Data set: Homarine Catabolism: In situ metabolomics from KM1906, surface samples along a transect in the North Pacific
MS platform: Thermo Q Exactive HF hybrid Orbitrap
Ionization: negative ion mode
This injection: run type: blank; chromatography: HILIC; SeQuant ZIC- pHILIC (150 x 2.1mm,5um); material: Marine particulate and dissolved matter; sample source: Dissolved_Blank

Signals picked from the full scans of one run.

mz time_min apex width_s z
131.035 0.08 3.2e5 3 -
82.029 0.08 2.9e5 12 -
88.003 0.08 2.9e5 5 -
115.003 0.08 1.8e5 9 -
74.024 0.08 1.6e5 10 -
99.044 0.08 1.4e5 11 -
122.967 0.11 1.9e5 7 -
100.039 0.11 8.7e4 16 -
112.998 0.12 1.4e5 10 -
148.112 0.14 3.0e5 19 -
121.051 0.14 2.4e5 7 -
171.067 0.14 2.3e5 8 -
123.055 0.14 2.1e5 6 -
135.035 0.14 1.9e5 6 -
146.097 0.14 1.5e5 23 -
93.018 0.14 8.8e4 15 -
123.949 0.14 8.2e4 5 -
227.192 0.15 1.8e5 5 -
117.091 0.17 2.5e5 17 -
82.040 0.18 2.6e5 10 -
114.019 0.18 1.1e5 11 -
227.187 0.21 1.3e5 10 -
281.249 0.21 1.0e5 59 -
157.086 0.24 1.0e5 14 -
239.140 0.26 1.2e5 27 -
168.050 0.26 9.1e4 28 -
112.998 0.31 7.4e4 4 -
156.996 0.31 6.9e4 7 -
215.082 0.32 9.3e4 6 -
152.035 0.34 1.1e5 24 -
283.630 0.35 9.5e4 59 -
169.086 0.38 7.1e4 8 -
111.044 0.38 6.0e4 6 -
227.180 0.40 1.2e5 15 -
101.023 0.40 9.6e4 26 -
96.008 0.40 5.4e4 8 -
65.997 0.41 7.8e4 23 -
145.051 0.43 1.3e5 12 -
95.975 0.43 1.1e5 39 -
111.055 0.43 1.1e5 7 -
87.008 0.43 7.9e4 30 -
163.062 0.43 7.7e4 9 -
228.050 0.45 6.0e4 11 -
212.016 0.46 2.1e5 46 -
112.998 0.46 8.9e4 12 -
211.067 0.46 8.5e4 9 -
131.035 0.46 8.0e4 7 -
99.019 0.46 7.4e4 15 -
148.051 0.48 8.5e4 17 -
118.040 0.53 8.1e4 8 -
123.999 0.53 4.3e4 6 -
136.051 0.56 1.0e5 23 -
110.035 0.56 7.7e4 10 -
227.173 0.57 1.1e5 4 -
65.013 0.59 1.5e5 11 -
68.013 0.59 1.4e5 21 -
134.035 0.59 8.5e4 10 -
169.098 0.59 6.5e4 7 -
169.086 0.61 6.2e4 10 -
155.070 0.61 5.3e4 15 -
212.235 0.62 2.4e5 6 -
99.044 0.62 7.5e4 27 -
130.040 0.64 9.0e4 13 -
146.024 0.64 7.8e4 20 -
195.906 0.64 6.4e4 13 -
249.970 0.64 5.6e4 16 -
227.170 0.65 1.0e5 5 -
206.046 0.65 7.0e4 15 -
96.969 0.67 6.3e4 15 -
137.035 0.67 5.8e4 11 -
123.931 0.67 4.5e4 8 -
61.036 0.69 7.9e4 26 -
61.002 0.72 1.4e5 13 -
167.057 0.72 1.2e5 7 -
100.039 0.72 7.5e4 11 -
227.166 0.73 9.4e4 8 -
212.019 0.75 1.7e5 13 -
336.899 0.75 7.6e4 29 -
61.037 0.75 6.0e4 15 -
156.996 0.75 6.0e4 11 -
169.086 0.78 4.6e4 9 -
115.003 0.79 6.0e4 8 -
146.024 0.79 6.0e4 9 -
124.001 0.79 4.1e4 10 -
212.240 0.81 1.4e5 21 -
111.055 0.81 6.5e4 9 -
473.283 0.86 1.4e5 15 -
82.029 0.86 8.7e4 13 -
169.098 0.86 6.0e4 16 -
81.045 0.86 5.8e4 7 -
145.051 0.86 5.6e4 8 -
292.192 0.87 6.3e4 24 -
66.009 0.89 6.9e4 19 -
107.049 0.89 5.0e4 9 -
206.046 0.91 6.4e4 8 -
88.003 0.91 5.1e4 12 -
227.202 0.92 9.8e4 31 -
169.123 0.95 6.6e4 17 -
144.975 0.97 8.1e4 19 -
146.097 0.97 7.8e4 26 -
